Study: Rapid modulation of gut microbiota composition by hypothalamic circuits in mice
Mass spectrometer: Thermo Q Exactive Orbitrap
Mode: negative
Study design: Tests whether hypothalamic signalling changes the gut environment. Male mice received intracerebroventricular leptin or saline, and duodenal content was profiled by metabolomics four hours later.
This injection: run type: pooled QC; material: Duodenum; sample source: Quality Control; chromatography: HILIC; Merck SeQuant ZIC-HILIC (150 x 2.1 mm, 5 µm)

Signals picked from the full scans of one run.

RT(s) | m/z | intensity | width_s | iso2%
1333 | 135.922 | 4.1e4 | 81 | -
1333 | 135.972 | 3.1e4 | 39 | -
1336 | 92.035 | 1.2e5 | 537 | -
1336 | 187.872 | 4.3e4 | 109 | -
1340 | 255.822 | 6.7e4 | 29 | -
1340 | 316.948 | 4.1e4 | 65 | -
1340 | 194.989 | 3.9e4 | 181 | -
1343 | 115.041 | 9.7e4 | 540 | -
1343 | 144.925 | 4.8e4 | 119 | -
1343 | 423.275 | 4.0e4 | 45 | -
1343 | 157.972 | 3.8e4 | 94 | -
1343 | 295.228 | 3.7e4 | 87 | -
1343 | 146.029 | 3.3e4 | 116 | -
1343 | 68.014 | 2.1e4 | 39 | -
1346 | 174.003 | 2.6e5 | 196 | -
1346 | 170.834 | 2.4e5 | 29 | -
1346 | 122.896 | 1.8e5 | 122 | -
1346 | 168.837 | 1.5e5 | 26 | -
1346 | 197.853 | 1.1e5 | 32 | -
1346 | 158.980 | 9.5e4 | 145 | -
1346 | 195.856 | 9.2e4 | 35 | -
1346 | 191.863 | 3.8e4 | 39 | -
1346 | 186.865 | 3.7e4 | 19 | -
1346 | 117.930 | 3.4e4 | 23 | -
1346 | 214.954 | 3.4e4 | 55 | -
1346 | 228.904 | 2.8e4 | 39 | -
1346 | 178.843 | 2.6e4 | 48 | -
1349 | 68.996 | 4.1e5 | 32 | -
1349 | 172.831 | 9.7e4 | 29 | -
1349 | 265.877 | 6.1e4 | 90 | -
1349 | 183.849 | 5.1e4 | 68 | -
1352 | 199.850 | 4.4e4 | 39 | -
1352 | 160.963 | 4.1e4 | 80 | -
1352 | 201.849 | 2.9e4 | 19 | -
1356 | 190.859 | 1.3e5 | 109 | -
1356 | 170.885 | 4.4e4 | 119 | -
1356 | 159.966 | 3.7e4 | 48 | -
1356 | 386.841 | 3.1e4 | 39 | -
1356 | 119.036 | 2.8e4 | 26 | -
1359 | 146.940 | 2.8e5 | 736 | -
1359 | 161.844 | 8.8e4 | 177 | -
1359 | 315.833 | 5.2e4 | 116 | -
1359 | 316.874 | 4.8e4 | 48 | -
1359 | 157.884 | 4.4e4 | 29 | -
1359 | 135.972 | 3.7e4 | 48 | -
1359 | 216.884 | 2.9e4 | 42 | -
1359 | 210.970 | 2.9e4 | 35 | -
1359 | 73.970 | 2.7e4 | 32 | -
1359 | 312.929 | 2.6e4 | 26 | -
1362 | 394.891 | 7.2e4 | 68 | -
1362 | 124.892 | 5.7e4 | 132 | -
1362 | 182.897 | 4.9e4 | 87 | -
1362 | 195.906 | 4.2e4 | 100 | -
1362 | 188.859 | 3.6e4 | 51 | -
1362 | 144.068 | 3.1e4 | 96 | -
1362 | 192.856 | 2.4e4 | 19 | -
1365 | 258.915 | 2.0e5 | 135 | -
1365 | 326.903 | 1.0e5 | 132 | -
1365 | 188.950 | 7.9e4 | 87 | -
1365 | 260.916 | 4.3e4 | 93 | -
1365 | 403.307 | 4.3e4 | 77 | -
1365 | 163.930 | 4.1e4 | 87 | -
1365 | 153.901 | 4.0e4 | 55 | -
1365 | 129.040 | 3.9e4 | 135 | -
1365 | 780.255 | 3.6e4 | 16 | -
1365 | 143.036 | 3.5e4 | 132 | -
1369 | 166.834 | 1.0e5 | 177 | -
1369 | 163.874 | 7.9e4 | 80 | -
1369 | 343.894 | 6.3e4 | 142 | -
1369 | 94.926 | 4.1e4 | 26 | -
1369 | 295.228 | 3.5e4 | 29 | -
1369 | 189.871 | 3.2e4 | 29 | -
1369 | 118.006 | 3.0e4 | 32 | -
1369 | 148.045 | 3.0e4 | 19 | -
1369 | 256.937 | 2.5e4 | 29 | -
1372 | 91.027 | 3.8e5 | 38 | -
1372 | 248.960 | 1.4e5 | 177 | -
1372 | 91.014 | 9.2e4 | 45 | -
1372 | 199.888 | 6.4e4 | 100 | -
1372 | 129.032 | 4.6e4 | 148 | -
1372 | 302.942 | 3.9e4 | 45 | -
1372 | 177.906 | 3.2e4 | 22 | -
1375 | 238.932 | 4.7e4 | 148 | -
1375 | 216.885 | 3.7e4 | 22 | -
1375 | 172.942 | 3.4e4 | 45 | -
1375 | 264.934 | 3.1e4 | 68 | -
1375 | 159.888 | 2.2e4 | 22 | -
1378 | 142.997 | 5.1e4 | 151 | -
1378 | 213.917 | 3.9e4 | 74 | -
1378 | 235.926 | 3.8e4 | 154 | -
1378 | 467.302 | 2.4e4 | 22 | -
1381 | 135.922 | 3.7e4 | 70 | -
1384 | 286.951 | 4.3e4 | 42 | -
1384 | 333.938 | 3.9e4 | 51 | -
1384 | 175.026 | 3.3e4 | 16 | -
1384 | 176.844 | 3.2e4 | 103 | -
1388 | 68.996 | 3.8e5 | 32 | -
1388 | 208.974 | 3.1e4 | 35 | -
1388 | 453.285 | 3.1e4 | 35 | -
1388 | 316.948 | 3.0e4 | 38 | -
1391 | 90.981 | 3.6e5 | 32 | -
1391 | 92.929 | 7.0e4 | 158 | -
1391 | 84.944 | 6.7e4 | 390 | -
1391 | 289.902 | 4.8e4 | 45 | -
1391 | 145.088 | 4.5e4 | 32 | -
1391 | 187.853 | 4.1e4 | 19 | -
1394 | 91.026 | 2.0e5 | 16 | -
1394 | 292.987 | 3.1e4 | 58 | -
1397 | 91.028 | 3.4e5 | 22 | -
1397 | 104.955 | 7.5e4 | 167 | -
1397 | 229.006 | 7.4e4 | 35 | -
1397 | 91.022 | 5.2e4 | 35 | -
1397 | 103.005 | 4.2e4 | 32 | -
1397 | 115.005 | 3.7e4 | 22 | -
1397 | 327.233 | 3.0e4 | 68 | -
1400 | 231.944 | 1.4e5 | 155 | -
1400 | 144.925 | 4.8e4 | 35 | -
1400 | 158.083 | 4.2e4 | 58 | -
1400 | 139.005 | 4.2e4 | 19 | -
1400 | 102.021 | 3.8e4 | 29 | -
1400 | 186.865 | 3.4e4 | 35 | -
1400 | 187.935 | 3.3e4 | 32 | -
1400 | 299.931 | 3.1e4 | 22 | -
1400 | 159.067 | 3.0e4 | 32 | -
1400 | 134.001 | 2.8e4 | 16 | -
1404 | 131.073 | 1.1e5 | 422 | -
1404 | 240.902 | 5.3e4 | 106 | -
1404 | 155.875 | 4.6e4 | 106 | -
1404 | 313.931 | 3.8e4 | 26 | -
1404 | 152.997 | 2.9e4 | 22 | -
1407 | 175.982 | 3.0e4 | 64 | -
1410 | 224.042 | 4.2e4 | 71 | -
1413 | 68.996 | 4.2e5 | 19 | -
1413 | 375.275 | 4.1e4 | 176 | -
1413 | 396.891 | 2.3e4 | 29 | -
1416 | 246.895 | 3.5e4 | 39 | -
1420 | 91.015 | 1.4e5 | 36 | -
1420 | 90.934 | 7.6e4 | 55 | -
1420 | 330.899 | 3.8e4 | 87 | -
1420 | 250.887 | 3.5e4 | 26 | -
1423 | 194.925 | 3.4e5 | 52 | -
1423 | 216.881 | 2.6e5 | 32 | -
1423 | 209.920 | 1.9e5 | 64 | -
1423 | 148.920 | 1.4e5 | 39 | -
1423 | 90.994 | 1.2e5 | 32 | -
1423 | 277.906 | 7.8e4 | 42 | -
1423 | 229.006 | 6.2e4 | 42 | -
1423 | 182.920 | 5.9e4 | 29 | -
1423 | 279.902 | 4.7e4 | 36 | -
1423 | 249.892 | 4.6e4 | 61 | -
1423 | 61.990 | 2.8e4 | 29 | -
1426 | 226.910 | 4.0e5 | 42 | -
1426 | 91.028 | 3.7e5 | 26 | -
1426 | 146.925 | 2.8e5 | 42 | -
1426 | 228.999 | 1.7e5 | 42 | -
1426 | 228.905 | 1.4e5 | 48 | -
1426 | 136.896 | 8.7e4 | 52 | -
1426 | 163.915 | 8.0e4 | 32 | -
1426 | 262.911 | 6.8e4 | 87 | -
1426 | 146.961 | 6.7e4 | 29 | -
1426 | 148.940 | 6.7e4 | 48 | -
1426 | 190.950 | 6.1e4 | 61 | -
1426 | 340.860 | 5.1e4 | 32 | -
1426 | 342.855 | 5.0e4 | 32 | -
1426 | 245.903 | 3.7e4 | 64 | -
1426 | 165.930 | 3.5e4 | 32 | -
1426 | 345.894 | 3.5e4 | 45 | -
1429 | 102.935 | 8.8e4 | 48 | -
1429 | 196.922 | 5.3e4 | 45 | -
1429 | 182.901 | 5.1e4 | 55 | -
1429 | 187.099 | 3.9e4 | 45 | -
1429 | 338.860 | 3.8e4 | 29 | -
1429 | 268.919 | 3.7e4 | 26 | -
1433 | 90.997 | 1.6e5 | 36 | -
1433 | 247.892 | 1.2e5 | 96 | -
1433 | 270.935 | 5.0e4 | 93 | -
1433 | 244.896 | 3.4e4 | 48 | -
1436 | 260.916 | 1.5e5 | 58 | -
1436 | 294.896 | 4.9e4 | 109 | -
1436 | 193.855 | 3.2e4 | 42 | -
1439 | 192.929 | 6.8e5 | 55 | -
1439 | 211.914 | 1.4e5 | 276 | -
1439 | 328.904 | 7.3e4 | 61 | -
1439 | 388.842 | 5.4e4 | 39 | -
1439 | 199.891 | 4.7e4 | 32 | -
1439 | 197.907 | 3.3e4 | 71 | -
1439 | 119.036 | 3.0e4 | 36 | -
1442 | 91.027 | 4.0e5 | 32 | -
1442 | 127.016 | 1.7e5 | 231 | -
1442 | 188.934 | 6.4e4 | 58 | -
1442 | 153.901 | 2.6e4 | 13 | -
1446 | 258.936 | 3.5e4 | 52 | -
1446 | 780.263 | 3.2e4 | 45 | -
1446 | 316.875 | 2.9e4 | 19 | -
1449 | 68.996 | 4.2e5 | 13 | -
1449 | 91.028 | 3.2e5 | 16 | -
1449 | 144.031 | 5.2e4 | 260 | -
1449 | 295.228 | 4.0e4 | 29 | -
1449 | 115.005 | 3.5e4 | 29 | -
1452 | 90.982 | 1.7e5 | 13 | -
1452 | 130.088 | 3.5e4 | 23 | -
1455 | 90.993 | 1.4e5 | 61 | -
1455 | 84.010 | 3.3e4 | 45 | -
1455 | 184.896 | 3.1e4 | 58 | -
1455 | 201.887 | 3.1e4 | 26 | -
1455 | 68.014 | 2.7e4 | 26 | -
1458 | 182.981 | 9.0e4 | 19 | -
1458 | 303.083 | 5.7e4 | 154 | -
1458 | 142.052 | 4.5e4 | 35 | -
1458 | 292.987 | 3.2e4 | 35 | -
1458 | 137.037 | 2.6e4 | 29 | -
1462 | 139.005 | 3.9e4 | 42 | -
1462 | 129.938 | 3.5e4 | 42 | -
1462 | 143.072 | 3.3e4 | 45 | -
1462 | 210.868 | 3.1e4 | 26 | -
1465 | 158.980 | 8.7e4 | 74 | -
1465 | 134.001 | 4.2e4 | 64 | -
1468 | 159.973 | 1.1e5 | 264 | -
1468 | 235.926 | 5.5e4 | 32 | -
1468 | 124.042 | 3.2e4 | 19 | -
1471 | 91.028 | 2.8e5 | 16 | -
1471 | 129.032 | 4.7e4 | 55 | -
1471 | 194.083 | 4.5e4 | 26 | -
1475 | 90.980 | 2.7e5 | 32 | -
1475 | 182.997 | 1.1e5 | 106 | -
1478 | 292.896 | 5.2e4 | 186 | -
1478 | 214.954 | 3.7e4 | 26 | -
1481 | 228.065 | 3.4e4 | 93 | -
1484 | 130.993 | 3.6e4 | 32 | -
1487 | 316.948 | 4.1e4 | 45 | -
1491 | 102.950 | 4.6e4 | 32 | -
1491 | 154.929 | 3.2e4 | 26 | -
1491 | 125.037 | 3.1e4 | 22 | -
1494 | 182.981 | 1.0e5 | 29 | -
1494 | 164.958 | 5.6e4 | 109 | -
1494 | 129.040 | 4.2e4 | 29 | -
1494 | 403.307 | 3.6e4 | 45 | -
1494 | 423.275 | 2.7e4 | 29 | -
1497 | 90.982 | 2.7e5 | 32 | -
1497 | 265.950 | 7.8e4 | 16 | -
1497 | 160.963 | 3.7e4 | 22 | -
1500 | 191.929 | 3.7e4 | 29 | -
1500 | 295.228 | 3.2e4 | 32 | -
1503 | 152.997 | 4.8e4 | 96 | -
1503 | 296.891 | 3.1e4 | 45 | -
1503 | 177.041 | 3.1e4 | 32 | -
1503 | 62.001 | 1.6e4 | 22 | -
1507 | 159.987 | 5.3e4 | 96 | -
1510 | 182.998 | 1.2e5 | 96 | -
1510 | 183.849 | 3.7e4 | 67 | -
1510 | 148.981 | 3.4e4 | 38 | -
1510 | 244.896 | 3.4e4 | 58 | -
1513 | 142.052 | 4.9e4 | 80 | -
1516 | 146.973 | 7.4e4 | 138 | -
1516 | 146.961 | 6.9e4 | 22 | -
1516 | 113.026 | 5.0e4 | 61 | -
1516 | 148.920 | 3.5e4 | 58 | -
1516 | 162.895 | 3.4e4 | 32 | -
1519 | 239.904 | 1.2e5 | 157 | -
1519 | 94.012 | 6.3e4 | 93 | -
1519 | 139.005 | 4.5e4 | 22 | -
1519 | 270.935 | 3.9e4 | 19 | -
1519 | 158.058 | 3.6e4 | 96 | -
1519 | 159.067 | 3.4e4 | 45 | -
1519 | 282.940 | 3.1e4 | 19 | -
1519 | 232.932 | 3.0e4 | 42 | -
1519 | 141.987 | 2.8e4 | 26 | -
1523 | 195.856 | 1.0e5 | 106 | -
1523 | 98.026 | 5.0e4 | 29 | -
1523 | 142.997 | 4.7e4 | 257 | -
1523 | 143.036 | 3.3e4 | 45 | -
1526 | 91.027 | 3.5e5 | 29 | -
1526 | 188.896 | 1.5e5 | 215 | -
1526 | 182.980 | 1.2e5 | 26 | -
1526 | 182.997 | 1.2e5 | 32 | -
1526 | 265.877 | 7.1e4 | 212 | -
1526 | 145.863 | 4.7e4 | 102 | -
1526 | 143.072 | 4.4e4 | 45 | -
1526 | 117.930 | 4.0e4 | 58 | -
1526 | 201.907 | 2.9e4 | 87 | -
1529 | 180.974 | 2.1e5 | 238 | -
1529 | 228.983 | 1.0e5 | 35 | -
1529 | 209.950 | 9.8e4 | 163 | -
1529 | 130.993 | 5.6e4 | 157 | -
1529 | 199.851 | 5.5e4 | 48 | -
1529 | 174.830 | 5.4e4 | 32 | -
1529 | 327.233 | 3.3e4 | 48 | -
1529 | 283.264 | 2.4e4 | 32 | -
1532 | 68.996 | 5.2e5 | 80 | -
1532 | 197.853 | 1.1e5 | 118 | -
1532 | 164.073 | 3.4e4 | 202 | -
1532 | 194.083 | 3.1e4 | 45 | -
1535 | 189.866 | 1.3e5 | 35 | -
1535 | 154.997 | 6.4e4 | 215 | -
1535 | 160.963 | 3.8e4 | 29 | -
1535 | 132.956 | 3.3e4 | 19 | -
1535 | 347.861 | 2.8e4 | 35 | -
1535 | 453.285 | 2.7e4 | 32 | -
1542 | 214.954 | 3.3e4 | 22 | -
1542 | 187.099 | 3.1e4 | 51 | -
1545 | 182.998 | 1.4e5 | 48 | -
1545 | 168.837 | 1.3e5 | 112 | -
1545 | 240.902 | 1.1e5 | 234 | -
1545 | 92.011 | 9.1e4 | 99 | -
1545 | 155.875 | 4.1e4 | 42 | -
1545 | 243.010 | 4.0e4 | 32 | -
1545 | 245.903 | 3.9e4 | 29 | -
1545 | 122.977 | 2.5e4 | 35 | -
1548 | 186.898 | 4.7e5 | 247 | -
1548 | 224.909 | 1.7e5 | 180 | -
1548 | 189.871 | 4.6e4 | 64 | -
1548 | 125.874 | 3.5e4 | 58 | -
1548 | 228.065 | 3.3e4 | 26 | -
1548 | 136.053 | 3.3e4 | 38 | -
1548 | 119.036 | 2.9e4 | 13 | -
1551 | 90.980 | 3.0e5 | 13 | -
1551 | 182.981 | 1.3e5 | 26 | -
1551 | 118.006 | 5.1e4 | 74 | -
1551 | 157.972 | 4.7e4 | 161 | -
1551 | 215.876 | 4.0e4 | 13 | -
1551 | 102.950 | 4.0e4 | 35 | -
1551 | 158.083 | 3.5e4 | 109 | -
1551 | 158.992 | 2.9e4 | 48 | -
1555 | 91.028 | 3.1e5 | 29 | -
1555 | 187.853 | 8.8e4 | 58 | -
1555 | 184.903 | 4.2e4 | 45 | -
1558 | 172.831 | 1.1e5 | 67 | -
1561 | 91.014 | 1.1e5 | 29 | -
1561 | 296.891 | 3.3e4 | 38 | -
1561 | 156.006 | 3.3e4 | 26 | -
1561 | 183.849 | 3.0e4 | 64 | -
1564 | 68.996 | 5.4e5 | 35 | -
1567 | 91.027 | 3.0e5 | 13 | -
1567 | 235.926 | 5.3e4 | 93 | -
1567 | 316.875 | 3.7e4 | 51 | -
1567 | 299.919 | 3.0e4 | 22 | -
1567 | 221.843 | 2.6e4 | 38 | -
1571 | 182.983 | 2.0e5 | 22 | -
1571 | 187.870 | 9.6e4 | 112 | -
1571 | 390.854 | 4.6e4 | 19 | -
1571 | 184.895 | 3.4e4 | 22 | -
1571 | 176.844 | 3.1e4 | 29 | -
1574 | 91.028 | 3.0e5 | 22 | -
1574 | 146.973 | 8.7e4 | 96 | -
1574 | 183.005 | 5.6e4 | 51 | -
1574 | 159.966 | 4.0e4 | 35 | -
1574 | 349.858 | 3.9e4 | 32 | -
1574 | 125.037 | 3.7e4 | 70 | -
1574 | 333.865 | 3.1e4 | 32 | -
1574 | 166.893 | 2.8e4 | 19 | -
1577 | 132.869 | 6.9e5 | 202 | -
1577 | 170.834 | 1.8e5 | 125 | -
1577 | 124.892 | 1.1e5 | 199 | -
1577 | 150.999 | 1.0e5 | 70 | -
1577 | 225.927 | 7.7e4 | 90 | -
1577 | 286.951 | 5.6e4 | 161 | -
1577 | 160.880 | 5.4e4 | 26 | -
1577 | 366.985 | 4.9e4 | 83 | -
1577 | 171.987 | 4.8e4 | 103 | -
1577 | 195.052 | 4.5e4 | 135 | -
1577 | 304.236 | 3.0e4 | 29 | -
1580 | 215.881 | 2.0e5 | 224 | -
1580 | 160.963 | 3.1e4 | 55 | -
1583 | 187.935 | 7.1e4 | 186 | -
1583 | 194.989 | 4.8e4 | 96 | -
1583 | 94.012 | 4.6e4 | 26 | -
1583 | 103.005 | 3.7e4 | 19 | -
1583 | 160.898 | 3.2e4 | 26 | -
1587 | 159.973 | 1.4e5 | 205 | -
1587 | 217.878 | 7.0e4 | 102 | -
1587 | 255.922 | 4.9e4 | 64 | -
1587 | 194.906 | 3.0e4 | 45 | -
1590 | 207.919 | 2.4e5 | 301 | -
1590 | 189.866 | 1.3e5 | 32 | -
1590 | 236.953 | 7.9e4 | 125 | -
1590 | 144.979 | 4.1e4 | 64 | -
1590 | 98.026 | 3.7e4 | 13 | -
1590 | 213.938 | 3.4e4 | 22 | -
1590 | 272.882 | 2.6e4 | 32 | -
1593 | 187.870 | 1.1e5 | 129 | -
1593 | 181.948 | 8.0e4 | 212 | -
1593 | 238.932 | 5.5e4 | 93 | -
1593 | 453.287 | 3.9e4 | 45 | -
1593 | 210.970 | 3.6e4 | 26 | -
1593 | 196.948 | 2.8e4 | 32 | -
1596 | 170.885 | 9.4e4 | 183 | -
1596 | 117.930 | 4.0e4 | 45 | -
1596 | 375.276 | 2.9e4 | 32 | -
1599 | 91.027 | 3.4e5 | 55 | -
1599 | 187.853 | 1.0e5 | 87 | -
1599 | 153.901 | 4.7e4 | 209 | -
1599 | 191.929 | 4.1e4 | 48 | -
1599 | 243.010 | 3.3e4 | 39 | -
1603 | 115.016 | 4.2e4 | 45 | -
1606 | 68.996 | 6.2e5 | 29 | -
1606 | 162.895 | 3.7e4 | 39 | -
1606 | 486.876 | 2.7e4 | 26 | -
1609 | 286.912 | 4.1e4 | 128 | -
1612 | 210.868 | 6.0e4 | 52 | -
1612 | 183.005 | 5.2e4 | 32 | -
